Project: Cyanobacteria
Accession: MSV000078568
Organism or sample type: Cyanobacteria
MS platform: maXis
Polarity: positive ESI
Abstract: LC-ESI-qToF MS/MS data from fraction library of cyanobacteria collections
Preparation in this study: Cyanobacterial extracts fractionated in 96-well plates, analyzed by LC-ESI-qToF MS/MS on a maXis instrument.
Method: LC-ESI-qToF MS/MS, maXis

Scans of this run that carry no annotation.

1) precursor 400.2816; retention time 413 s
- 5 to 20%: 95.917 141.087 155.088 161.134 167.089 179.068 187.150 210.068 217.160 219.037 254.285 258.195 287.317 296.285 328.158 354.179 365.048
- over 50%: 400.283

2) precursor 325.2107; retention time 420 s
- 5 to 20%: 122.072 123.083 141.101 178.036 227.202 250.881 256.124 259.104 262.126 263.135 283.162 284.111 285.278 286.307 293.109 304.074 323.167
- over 50%: 325.212

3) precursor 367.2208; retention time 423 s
- 5 to 20%: 161.061 162.968 166.141 171.116 184.991 193.071 197.143 210.105 215.096 256.116 298.079 301.173 340.119 364.854 365.170 365.212 365.248
- over 50%: 367.223

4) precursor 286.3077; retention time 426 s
- up to 5%: 105.093 119.100 137.025 146.119 147.119 148.028 176.114 192.054 213.078 213.119 220.936 245.121 245.193 257.117 273.294 284.291
- 5 to 20%: 284.330
- over 50%: 286.310

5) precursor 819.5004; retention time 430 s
- 5 to 20%: 109.065 187.149 199.154 255.137 285.172 289.139 325.169 333.131 339.232 409.130 478.158 491.285 507.271 532.352 533.533 752.953 803.422
- over 50%: 819.500

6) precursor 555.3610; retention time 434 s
- 5 to 20%: 219.096 247.167 259.131 277.174 290.184 308.161 322.200 525.357 553.263
- 20 to 50%: 261.144 271.131 275.160 276.170 319.186 321.201
- over 50%: 291.155 320.196 555.362

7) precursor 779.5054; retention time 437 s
- 5 to 20%: 88.952 169.988 177.129 226.903 237.992 248.024 273.162 294.165 306.175 391.240 525.304 551.302 604.258 665.292 703.133 707.499 777.039
- over 50%: 779.509

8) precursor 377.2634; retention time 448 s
- 5 to 20%: 93.069 107.083 119.026 143.110 151.004 173.148 175.106 176.122 202.041 227.037 237.148 264.101 277.763 287.091 361.196 374.754 375.200
- over 50%: 377.265

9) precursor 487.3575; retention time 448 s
- 5 to 20%: 123.037 143.082 156.093 169.993 172.118 177.095 179.073 219.007 230.143 236.159 255.096 263.112 307.177 375.159 384.167 389.274 458.264
- over 50%: 487.358

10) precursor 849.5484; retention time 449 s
- 5 to 20%: 165.124 215.141 271.137 288.134 305.065 305.178 315.347 319.111 438.197 463.258 482.822 505.259 553.819 585.238 847.104 847.452
- 20 to 50%: 808.014
- over 50%: 849.555

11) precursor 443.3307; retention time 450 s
- 5 to 20%: 131.087 132.089 159.079 185.129 215.137 247.122 247.166 254.059 273.146 285.138 310.054 328.360 365.197 370.122 373.907 382.114 399.327
- over 50%: 443.333

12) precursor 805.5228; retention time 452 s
- 5 to 20%: 107.970 147.075 149.134 151.028 173.055 211.145 229.087 268.968 271.127 289.172 303.158 321.048 325.216 331.103 360.046 368.073 671.409
- over 50%: 805.522

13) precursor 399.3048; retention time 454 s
- 5 to 20%: 150.110 165.088 199.112 201.131 209.010 219.087 228.106 249.097 250.078 271.130 272.147 277.150 296.809 302.209 370.291 383.153
- 20 to 50%: 397.262
- over 50%: 399.305

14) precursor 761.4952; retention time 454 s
- 5 to 20%: 140.121 158.970 174.025 191.148 249.103 270.101 297.091 320.079 334.945 378.059 389.066 406.124 417.363 477.127 523.189 691.995 695.386
- over 50%: 761.503

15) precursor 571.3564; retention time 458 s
- 5 to 20%: 191.101 219.135 262.147 289.176 308.158 455.320 569.307
- 20 to 50%: 261.146 275.161 276.166 277.177 290.183 292.158 321.201
- over 50%: 291.156 319.185 320.194 571.359

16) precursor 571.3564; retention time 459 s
- 5 to 20%: 219.131 259.202 291.190 292.157 308.160 313.173 321.204 541.350 569.376
- 20 to 50%: 261.147 275.162 276.168 277.175 290.183 319.187
- over 50%: 291.156 320.197 571.360

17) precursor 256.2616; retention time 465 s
- up to 5%: 119.085 127.053 144.136 145.097 147.131 159.114 161.131 165.093 180.151 191.195 194.092 201.157 209.163 212.991 217.203 235.139
- 5 to 20%: 171.118
- over 50%: 256.262

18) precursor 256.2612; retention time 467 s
- up to 5%: 50.991 97.065 102.090 119.089 123.117 136.120 169.099 175.151 179.110 194.136 202.952 203.142 215.181 223.102 232.136 241.192 253.251
- over 50%: 256.262

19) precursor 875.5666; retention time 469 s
- 5 to 20%: 111.029 133.095 239.080 261.140 274.146 276.173 304.108 309.116 389.176 403.190 412.251 559.317 715.408 717.928 815.686 859.099 872.453
- over 50%: 875.565

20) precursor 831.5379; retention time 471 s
- 5 to 20%: 70.070 118.928 123.125 176.116 252.118 253.124 254.986 273.106 280.096 282.108 300.917 306.117 313.223 339.063 626.293 761.539 827.440
- over 50%: 831.541

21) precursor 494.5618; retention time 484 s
- 5 to 20%: 151.114 166.082 175.146 197.227 229.093 230.913 231.143 245.055 249.154 257.144 259.163 288.917 291.107 295.254 345.665 347.181 492.163
- over 50%: 494.562

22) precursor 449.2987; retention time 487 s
- 5 to 20%: 131.051 131.085 133.100 159.114 171.079 192.018 201.134 216.983 242.068 271.097 288.140 297.179 380.283 385.264 398.167 406.169 447.255
- over 50%: 449.301

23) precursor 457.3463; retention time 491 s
- 5 to 20%: 107.087 133.104 163.146 204.114 251.079 284.268 285.162 332.651 355.146 356.137 389.223 402.136 416.241 435.086 435.830 437.347 455.329
- over 50%: 457.347

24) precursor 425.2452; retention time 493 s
- 5 to 20%: 107.077 124.998 161.027 162.052 181.100 194.053 201.125 227.138 264.111 288.920 308.098 341.129 350.905 357.144 422.253 423.250
- over 50%: 223.074 425.247

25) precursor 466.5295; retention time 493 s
- 5 to 20%: 109.102 119.089 123.079 128.056 155.083 213.058 215.134 219.169 231.067 235.017 240.139 262.090 403.102 423.244 452.294 463.253 464.801
- over 50%: 466.531

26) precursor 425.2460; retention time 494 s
- 5 to 20%: 161.030 184.823 199.151 204.088 222.933 224.081 225.074 261.073 290.069 361.263 362.239 368.291 383.215 397.264 421.700 423.213
- 20 to 50%: 223.076
- over 50%: 425.249

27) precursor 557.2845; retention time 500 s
- 5 to 20%: 138.009 145.103 177.042 189.089 233.130 258.166 277.091 289.188 309.092 309.279 310.107 554.231 555.371
- 20 to 50%: 220.047 235.069 307.093 555.291
- over 50%: 557.284

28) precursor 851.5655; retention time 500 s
- 5 to 20%: 128.117 199.885 209.154 221.047 271.235 272.133 287.087 288.931 349.174 359.174 362.334 373.095 406.209 491.201 836.437 849.457
- 20 to 50%: 807.990
- over 50%: 851.566

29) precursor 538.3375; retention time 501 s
- 5 to 20%: 161.059 219.103 227.141 249.114 254.126 255.143 265.111 271.130 309.277 329.140 460.726 493.316 498.448 498.501 535.330 535.815 536.308
- over 50%: 538.341

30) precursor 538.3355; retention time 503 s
- up to 5%: 122.037 147.036 161.055 162.070 229.123 249.108 261.050 271.130 337.173 535.868 536.354
- 5 to 20%: 257.153 291.122 309.276 337.108 498.482 509.997
- over 50%: 538.339

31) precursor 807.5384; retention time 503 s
- 5 to 20%: 159.116 164.077 187.157 199.062 237.081 251.168 272.133 277.150 292.161 304.945 317.155 480.123 481.065 627.330 785.388 803.575
- 20 to 50%: 271.123
- over 50%: 807.543

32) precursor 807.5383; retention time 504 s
- 5 to 20%: 107.085 179.084 226.947 243.156 271.127 273.150 289.151 292.780 292.906 337.094 338.122 354.183 437.156 492.278 553.250 712.829 804.606
- over 50%: 807.540

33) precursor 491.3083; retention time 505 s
- over 50%: 119.085 125.065 126.066 169.037 213.095 215.138 229.018 240.145 244.122 246.138 257.149 258.153 261.160 309.275 355.165 416.700 489.285 491.309

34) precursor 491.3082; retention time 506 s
- over 50%: 128.065 135.084 137.053 143.105 145.083 165.122 185.048 200.082 217.123 231.125 244.153 257.151 309.272 335.109 447.082 463.262 487.336 489.278

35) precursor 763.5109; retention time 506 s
- 5 to 20%: 109.100 133.068 174.104 201.164 218.125 226.949 338.118 339.202 382.188 383.134 424.258 488.897 492.596 497.275 502.285 652.729 760.488
- over 50%: 763.516

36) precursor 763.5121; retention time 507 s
- 5 to 20%: 123.114 133.066 215.140 225.080 243.047 255.133 258.001 258.161 266.750 273.111 309.151 338.177 368.059 398.878 509.326 560.866 616.244
- over 50%: 763.518

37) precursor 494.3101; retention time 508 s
- up to 5%: 121.102 173.137 177.090 182.125 217.156 233.108 247.241 248.093 254.126 264.176 275.152 277.064 295.095 409.279 491.270 491.301 492.307
- over 50%: 494.313

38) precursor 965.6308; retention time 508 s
- 5 to 20%: 142.077 188.122 226.952 267.108 287.121 295.102 296.154 319.140 371.161 458.222 487.268 497.347 579.259 583.160 619.860 623.264 895.372
- over 50%: 965.635

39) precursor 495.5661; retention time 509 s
- 5 to 20%: 64.952 97.077 145.103 226.948 228.982 247.150 261.157 289.118 310.279 363.221 398.201 445.283
- 20 to 50%: 159.078 220.039 296.093 493.324
- over 50%: 295.099 495.567

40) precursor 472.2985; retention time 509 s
- 5 to 20%: 111.118 119.085 123.110 158.966 179.144 223.171 253.150 271.045 279.148 282.272 286.131 309.277 310.280 363.164 414.246 432.210 461.324
- over 50%: 472.297

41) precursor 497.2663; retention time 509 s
- 5 to 20%: 97.026 108.088 128.126 134.107 143.087 196.122 201.128 201.184 221.139 295.091 337.087 362.924 452.480
- 20 to 50%: 494.813 495.317
- over 50%: 494.314 494.564 495.570

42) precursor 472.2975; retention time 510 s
- up to 5%: 135.116 176.071 197.130 207.058 233.138 262.164 333.981 336.933 373.211 429.265 433.009 441.269 450.180 461.816 469.293 469.388
- 5 to 20%: 469.793
- over 50%: 472.300

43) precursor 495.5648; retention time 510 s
- 5 to 20%: 107.086 133.097 139.045 158.964 199.084 238.114 277.100 296.034 296.108 350.086 399.999 413.987 452.544 492.331
- 20 to 50%: 149.095 226.948
- over 50%: 295.092 495.566

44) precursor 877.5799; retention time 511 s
- up to 5%: 124.052 185.153 263.167 263.923 265.967 273.142 288.117 309.280 313.163 326.193 340.090 607.241 628.791 841.435
- 5 to 20%: 165.127 240.022 265.186
- over 50%: 877.584

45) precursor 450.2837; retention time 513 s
- 5 to 20%: 154.079 165.071 188.065 194.076 203.100 215.140 233.137 236.158 255.177 257.149 303.161 307.114 327.935 385.123 390.178 447.779 448.289
- over 50%: 450.287

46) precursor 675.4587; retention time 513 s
- 5 to 20%: 145.100 165.127 166.126 199.146 215.142 220.175 224.153 247.129 251.168 311.082 312.899 340.057 433.283 542.288 610.261 672.301 673.353
- over 50%: 675.462

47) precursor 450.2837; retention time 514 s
- 5 to 20%: 106.072 135.084 145.098 155.895 170.008 171.097 174.073 175.146 265.176 298.091 310.910 316.182 354.262 379.264 443.382 447.281 447.781
- over 50%: 450.287

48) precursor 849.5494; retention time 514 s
- up to 5%: 161.028 183.077 197.126 269.108 312.107 317.209 355.206 355.975 372.181 407.164 548.255 579.408 846.605 847.629
- 5 to 20%: 236.934 387.160 807.993
- over 50%: 849.553

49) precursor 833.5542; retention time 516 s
- up to 5%: 226.954 241.115 286.161 288.928 291.722 305.115 325.058 327.153 340.659 419.229 430.916 477.297 525.276 651.062 733.362 829.612 831.458
- over 50%: 833.558

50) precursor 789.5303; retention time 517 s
- 5 to 20%: 131.087 165.992 174.060 203.069 220.932 226.960 271.136 272.127 290.120 292.120 332.894 370.165 403.246 449.231 477.236 523.294 659.821
- over 50%: 789.533

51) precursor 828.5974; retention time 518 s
- 20 to 50%: 144.055 158.963 179.105 254.120 257.146 285.902 364.185 375.209 407.200 430.907 647.072 671.373 692.692 767.438
- over 50%: 226.950 288.923 309.275 825.976

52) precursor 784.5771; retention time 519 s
- 5 to 20%: 143.051 186.154 216.927 226.955 255.129 306.126 711.602 717.235 718.051 766.165
- 20 to 50%: 219.210 251.115 272.186 371.195 767.642
- over 50%: 185.152 309.277 784.582

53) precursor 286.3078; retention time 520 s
- 5 to 20%: 115.060 133.102 161.809 176.150 191.019 243.159 245.118 266.123 268.058 268.298 284.330
- over 50%: 286.310

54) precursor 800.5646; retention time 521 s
- 20 to 50%: 157.062 166.095 226.951 234.096 235.108 242.117 261.919 288.911 288.945 319.214 352.167 391.027 475.238 490.328
- over 50%: 185.151 186.162 271.136 800.561

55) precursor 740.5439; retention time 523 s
- 20 to 50%: 82.045 151.077 159.113 165.122 185.132 185.155 197.132 197.909 272.120 275.152 283.162 385.248 448.063 539.220 608.888 692.943
- over 50%: 309.279 311.285

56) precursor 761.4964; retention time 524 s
- up to 5%: 186.151 219.134 225.128 246.188 258.283 353.266 390.189 523.308 603.371 685.170 685.936 733.173 757.533 758.198 758.548 759.470 759.561
- over 50%: 761.500

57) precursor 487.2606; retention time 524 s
- 5 to 20%: 105.066 144.090 155.086 160.117 173.089 201.905 208.117 233.138 234.294 254.139 286.099 310.229 319.193 405.908 425.858 485.269 485.344
- over 50%: 487.263

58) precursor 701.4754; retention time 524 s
- up to 5%: 190.093 242.130 256.058 265.118 273.141 277.087 309.284 310.281 357.272 377.123 405.203 408.229 460.935 487.255 555.774 619.295 699.386
- over 50%: 701.479

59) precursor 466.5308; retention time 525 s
- 5 to 20%: 105.070 107.085 119.086 121.113 133.101 134.105 142.077 143.110 145.103 183.121 201.162 203.176 251.055 261.198 270.315 271.146 272.117
- over 50%: 466.533

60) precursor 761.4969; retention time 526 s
- up to 5%: 147.133 190.098 203.108 226.956 289.172 330.148 379.915 430.714 492.879 512.569 578.972 628.861 702.553 757.543 758.149 758.539 759.430
- over 50%: 761.501
